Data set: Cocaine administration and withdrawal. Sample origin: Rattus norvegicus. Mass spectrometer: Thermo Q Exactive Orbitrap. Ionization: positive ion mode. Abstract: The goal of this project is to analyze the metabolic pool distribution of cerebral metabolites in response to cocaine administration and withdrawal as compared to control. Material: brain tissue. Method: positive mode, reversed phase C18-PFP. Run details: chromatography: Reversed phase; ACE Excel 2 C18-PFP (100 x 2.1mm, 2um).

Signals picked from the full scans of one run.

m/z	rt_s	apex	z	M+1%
223.2	92	4.3e4	-	-
203.1	93	3.9e4	-	-
405.3	93	5.8e4	1	42
540.3	93	4.4e4	-	-
140.2	93	3.9e4	-	-
303.0	93	3.5e4	-	-
261.3	93	3.4e4	-	-
271.1	94	8.9e4	-	-
364.0	94	4.6e4	-	-
318.2	94	3.5e4	-	-
237.2	94	4.0e4	-	-
178.1	94	3.7e4	-	-
189.2	95	3.9e4	-	-
190.2	95	3.4e4	-	-
243.3	95	8.4e4	-	-
276.2	95	5.6e4	-	-
586.4	95	5.6e4	1	40
485.3	95	5.5e4	1	45
226.2	95	4.1e4	-	-
310.2	96	4.1e4	-	-
221.1	96	5.2e4	-	-
259.1	97	7.8e4	-	-
378.1	97	4.2e4	-	-
393.1	97	4.1e4	1	36
239.1	97	4.6e4	-	-
389.2	97	3.2e4	1	37
568.9	97	3.1e4	1	30
131.3	98	6.7e4	-	-
253.2	98	6.0e4	-	-
228.2	98	4.5e4	-	-
335.2	98	3.3e4	-	-
455.3	98	3.2e4	-	-
456.0	98	9.1e4	-	-
264.1	98	7.7e4	-	-
339.2	98	5.8e4	-	-
454.4	98	3.3e4	-	-
311.1	98	4.6e4	1	35
427.2	98	4.4e4	-	-
342.3	98	3.6e4	-	-
144.2	99	5.7e4	-	-
298.1	100	5.5e4	-	-
302.2	100	4.5e4	-	-
182.1	100	3.6e4	-	-
283.1	100	3.1e4	-	-
479.5	100	6.3e4	-	-
411.9	100	4.2e4	-	-
148.1	100	4.0e4	-	-
218.1	100	3.9e4	-	-
319.3	101	9.3e4	-	-
179.2	101	8.9e4	-	-
392.8	101	5.4e4	-	-
460.1	101	3.8e4	-	-
339.1	102	5.1e4	1	30
117.3	102	3.5e4	-	-
404.2	102	3.4e4	-	-
138.2	102	3.3e4	-	-
217.1	102	1.0e5	-	-
423.3	102	8.0e4	1	19
150.1	103	1.4e5	-	-
366.1	103	1.3e5	1	22
100.2	103	6.8e4	-	-
413.2	103	6.1e4	-	-
414.2	103	4.3e4	-	-
149.1	103	4.2e4	-	-
95.5	103	3.8e4	-	-
505.6	103	9.7e4	1	26
192.2	103	4.7e4	-	-
241.3	103	4.0e4	-	-
243.3	104	1.4e5	1	17
485.4	104	5.4e4	1	50
353.1	104	4.0e4	-	-
95.9	104	7.6e4	-	-
269.1	104	4.2e4	-	-
249.1	104	1.1e5	-	-
346.1	105	6.4e4	-	-
282.9	105	1.2e5	1	20
216.1	105	8.6e4	-	-
301.1	105	6.4e4	-	-
223.2	105	5.0e4	-	-
218.1	105	4.9e4	-	-
384.9	105	3.6e4	-	-
305.7	106	7.3e4	-	-
204.1	106	4.8e4	-	-
89.3	106	3.1e4	-	-
201.1	106	6.1e4	-	-
220.1	106	5.1e4	-	-
202.1	106	4.8e4	-	-
184.2	106	4.0e4	-	-
250.2	107	1.3e5	-	-
228.2	107	3.3e4	-	-
114.2	107	1.2e5	-	-
237.2	107	3.6e4	-	-
290.1	108	1.4e5	1	20
222.2	108	3.5e4	-	-
457.9	108	5.7e4	-	-
214.1	108	3.3e4	-	-
279.2	109	7.3e4	-	-
506.0	109	3.0e4	-	-
251.2	109	1.5e5	1	22
384.9	109	8.1e4	-	-
257.0	109	7.2e4	-	-
161.2	109	3.9e4	-	-
218.1	110	7.7e4	-	-
586.6	110	7.4e4	-	-
532.5	110	5.9e4	1	34
304.1	110	3.6e4	-	-
172.3	111	1.4e5	-	-
128.3	111	1.1e5	-	-
318.0	111	7.4e4	-	-
234.1	111	7.1e4	-	-
305.0	111	5.2e4	-	-
452.0	111	4.6e4	-	-
390.0	111	3.9e4	-	-
317.2	111	3.6e4	-	-
746.1	111	3.4e4	-	-
338.2	111	7.7e4	-	-
171.2	111	4.0e4	-	-
344.1	111	3.9e4	-	-
290.9	111	3.8e4	-	-
295.2	111	3.1e4	-	-
345.1	111	3.1e4	-	-
336.9	111	6.5e4	-	-
255.0	112	5.6e4	-	-
660.5	112	5.2e4	-	-
296.2	112	5.0e4	-	-
515.2	112	4.0e4	-	-
335.3	112	3.6e4	-	-
704.1	112	3.6e4	-	-
661.5	112	3.6e4	-	-
333.8	112	3.5e4	-	-
393.6	112	3.0e4	-	-
243.3	112	1.1e5	-	-
713.8	112	7.4e4	1	69
300.0	112	4.4e4	-	-
685.0	112	3.8e4	-	-
264.9	112	3.7e4	-	-
302.2	112	3.5e4	-	-
441.4	112	1.1e5	-	-
297.0	112	7.7e4	1	22
311.1	112	3.3e4	-	-
485.5	112	3.0e4	-	-
246.2	113	8.4e4	-	-
277.1	113	8.1e4	-	-
226.1	113	5.5e4	-	-
526.0	113	4.5e4	-	-
526.9	113	3.6e4	-	-
225.1	113	1.5e5	-	-
361.1	113	4.2e4	-	-
260.0	114	5.6e4	-	-
203.2	114	7.4e4	-	-
404.2	114	5.0e4	-	-
352.1	114	8.7e4	-	-
217.1	115	4.2e4	-	-
398.2	115	3.9e4	1	33
418.1	115	9.5e4	1	35
96.1	115	8.0e4	-	-
490.1	115	3.6e4	1	44
654.4	115	3.2e4	1	45
524.7	115	3.1e4	-	-
455.5	116	9.3e4	-	-
436.0	116	5.0e4	-	-
551.0	116	1.4e5	1	30
428.5	116	9.1e4	-	-
637.8	116	4.0e4	1	32
364.6	116	3.9e4	-	-
607.1	116	3.5e4	-	-
257.1	116	1.1e5	-	-
384.7	116	5.8e4	-	-
119.2	117	6.6e4	-	-
385.0	117	4.4e4	-	-
293.3	117	4.1e4	-	-
536.2	117	7.6e4	1	43
382.2	117	4.0e4	-	-
209.2	118	9.5e4	-	-
195.1	118	8.9e4	-	-
212.1	118	8.4e4	-	-
223.2	118	8.4e4	-	-
402.4	118	4.1e4	-	-
226.2	118	3.7e4	-	-
542.2	118	3.2e4	-	-
189.1	118	1.2e5	-	-
343.1	118	6.2e4	1	31
298.1	118	6.0e4	-	-
176.1	118	3.3e4	-	-
211.3	118	3.3e4	-	-
263.9	118	4.9e4	-	-
219.1	118	4.6e4	-	-
351.3	118	3.4e4	-	-
246.2	119	4.6e4	-	-
170.1	119	3.9e4	-	-
155.1	119	3.1e4	-	-
89.4	120	4.2e4	-	-
315.3	120	3.9e4	-	-
435.1	120	3.9e4	-	-
593.9	120	9.9e4	1	31
242.1	120	6.8e4	-	-
438.0	120	6.8e4	-	-
492.2	120	6.2e4	1	42
319.1	120	4.6e4	-	-
280.2	120	3.3e4	-	-
766.8	121	4.9e4	-	-
336.4	121	4.8e4	-	-
451.6	121	1.3e5	-	-
601.8	121	1.2e5	1	29
519.9	121	5.4e4	1	45
740.5	122	4.5e4	-	-
184.1	122	4.4e4	-	-
381.2	122	3.5e4	-	-
488.7	122	3.4e4	-	-
630.6	122	1.0e5	-	-
715.9	122	8.5e4	-	-
380.2	122	7.0e4	-	-
447.0	122	6.5e4	-	-
379.0	122	5.4e4	-	-
373.4	122	3.8e4	-	-
180.1	123	1.3e5	-	-
342.0	123	1.1e5	1	25
357.4	123	9.8e4	-	-
631.3	123	6.8e4	-	-
203.1	123	5.9e4	-	-
201.1	123	4.6e4	-	-
749.1	123	3.7e4	-	-
364.3	123	3.0e4	-	-
257.1	123	9.3e4	-	-
386.2	123	8.5e4	1	18
428.1	123	7.3e4	-	-
579.1	123	4.0e4	-	-
409.5	123	3.2e4	1	43
212.1	124	9.3e4	-	-
578.2	124	5.4e4	-	-
213.1	124	4.1e4	-	-
231.2	124	4.0e4	-	-
545.9	124	3.9e4	-	-
229.0	124	8.1e4	-	-
232.1	124	6.2e4	-	-
351.4	124	5.1e4	-	-
233.3	124	4.3e4	-	-
419.9	124	1.1e5	1	10
210.1	124	9.1e4	-	-
264.0	124	4.2e4	-	-
629.0	124	4.1e4	-	-
598.1	124	3.2e4	-	-
551.1	125	8.1e4	1	33
293.3	125	4.7e4	-	-
261.1	125	7.3e4	-	-
290.2	125	3.6e4	-	-
457.9	125	3.4e4	-	-
438.8	126	1.5e5	1	32
117.2	126	4.0e4	-	-
329.4	126	3.7e4	-	-
368.1	126	1.4e5	1	28
657.5	126	5.1e4	-	-
591.0	126	4.1e4	-	-
187.0	126	3.8e4	-	-
509.7	126	6.7e4	1	37
238.2	126	4.9e4	-	-
237.2	126	3.9e4	-	-
645.6	127	4.1e4	1	55
357.8	127	9.4e4	-	-
471.2	127	3.0e4	-	-
937.2	128	5.2e4	1	39
295.2	128	5.0e4	-	-
553.2	128	3.4e4	1	41
471.7	128	3.3e4	-	-
393.3	128	4.6e4	1	30
624.9	128	7.1e4	-	-
423.5	128	5.4e4	-	-
129.2	128	3.1e4	-	-
239.2	129	3.6e4	-	-
252.3	129	3.5e4	-	-
268.1	129	3.1e4	-	-
259.0	130	4.6e4	-	-
264.0	130	4.1e4	-	-
360.2	130	3.7e4	-	-
253.2	130	1.2e5	1	21
280.1	131	4.4e4	-	-
323.3	131	3.2e4	-	-
89.3	131	3.0e4	-	-
270.0	131	3.6e4	-	-
134.3	131	3.0e4	-	-
192.2	132	1.2e5	-	-
193.3	132	7.4e4	-	-
341.0	132	5.0e4	1	17
194.2	132	4.4e4	-	-
837.9	132	3.2e4	-	-
300.3	132	7.9e4	-	-
435.8	132	5.1e4	1	40
655.1	132	4.3e4	-	-
599.4	132	3.9e4	-	-
413.0	132	1.5e5	-	-
397.8	132	5.0e4	-	-
265.1	132	3.7e4	-	-
431.0	133	7.9e4	1	37
321.6	133	3.8e4	-	-
338.9	133	3.4e4	-	-
507.9	133	3.1e4	-	-
399.2	133	3.1e4	-	-
348.9	133	1.4e5	1	34
281.2	133	1.2e5	-	-
869.8	133	6.7e4	1	47
335.8	133	6.7e4	-	-
354.1	133	6.3e4	-	-
918.7	133	3.8e4	-	-
334.9	133	3.6e4	-	-
666.9	133	3.3e4	-	-
932.0	133	4.3e4	-	-
256.1	134	1.2e5	-	-
471.8	134	1.1e5	-	-
147.1	134	6.3e4	-	-
707.4	134	3.9e4	-	-
298.1	134	3.4e4	-	-
263.1	134	3.2e4	-	-
164.1	134	6.9e4	-	-
259.3	135	6.3e4	-	-
457.5	135	5.8e4	1	24
162.0	135	5.1e4	-	-
359.4	135	4.6e4	1	35
456.5	135	4.4e4	-	-
646.1	136	1.1e5	-	-
168.1	136	6.7e4	-	-
295.1	136	5.7e4	-	-
494.9	137	4.6e4	-	-
225.1	137	3.2e4	-	-
229.2	137	6.1e4	-	-
95.5	137	5.4e4	-	-
324.3	138	4.2e4	-	-
612.8	138	1.3e5	-	-
764.5	138	4.6e4	1	43
481.9	138	7.1e4	-	-
448.3	138	3.0e4	1	43
292.3	139	3.5e4	-	-
222.2	139	6.6e4	-	-
217.1	139	4.2e4	-	-
695.5	139	3.0e4	-	-
556.6	140	4.0e4	-	-
300.3	140	6.7e4	-	-
206.1	140	6.4e4	-	-
281.2	140	5.6e4	-	-
507.9	140	1.3e5	-	-
226.0	140	8.4e4	-	-
761.1	140	4.8e4	1	20
194.1	141	6.7e4	-	-
148.1	141	3.8e4	-	-
306.3	141	9.6e4	-	-
274.1	141	4.8e4	-	-
249.2	142	7.3e4	-	-
137.2	142	4.8e4	-	-
159.2	142	4.6e4	-	-
176.1	142	4.6e4	-	-
571.8	142	3.6e4	-	-
295.2	142	5.0e4	-	-
172.1	142	3.7e4	-	-
136.2	142	3.2e4	-	-
195.1	142	7.1e4	-	-
469.2	142	4.4e4	-	-
216.1	143	6.9e4	-	-
144.3	143	5.8e4	-	-
213.9	143	3.6e4	-	-
398.0	143	3.6e4	-	-
440.7	143	8.2e4	1	40
434.9	143	3.4e4	-	-
653.7	143	3.3e4	1	35
199.1	144	8.8e4	-	-
813.4	144	6.4e4	-	-
241.2	144	4.8e4	-	-
303.3	144	3.7e4	-	-
292.3	144	3.6e4	-	-
87.2	144	5.7e4	-	-
697.4	144	5.3e4	-	-
248.1	144	4.8e4	-	-
812.1	144	3.1e4	-	-
345.0	145	4.0e4	-	-
95.4	145	4.3e4	-	-
526.9	146	3.9e4	-	-
395.4	146	3.1e4	-	-
262.2	146	1.4e5	1	21
413.1	146	1.1e5	1	27
626.6	146	9.3e4	-	-
523.1	146	4.9e4	-	-
299.6	146	4.8e4	-	-
542.7	146	3.2e4	-	-
237.1	147	7.8e4	1	21
375.1	147	7.1e4	-	-
283.2	147	3.9e4	-	-
160.1	147	1.2e5	-	-
207.2	147	8.9e4	-	-
976.2	147	8.1e4	1	26
224.1	147	4.4e4	-	-
177.0	147	4.4e4	-	-
161.2	147	3.3e4	-	-
314.1	147	1.3e5	1	24
813.7	147	7.2e4	1	26
610.6	147	4.9e4	1	40
694.2	147	4.9e4	-	-
643.1	148	4.2e4	1	49
141.2	148	3.4e4	-	-
813.1	148	9.4e4	1	35
354.2	148	6.6e4	-	-
482.6	148	6.5e4	-	-
545.4	148	5.4e4	1	38
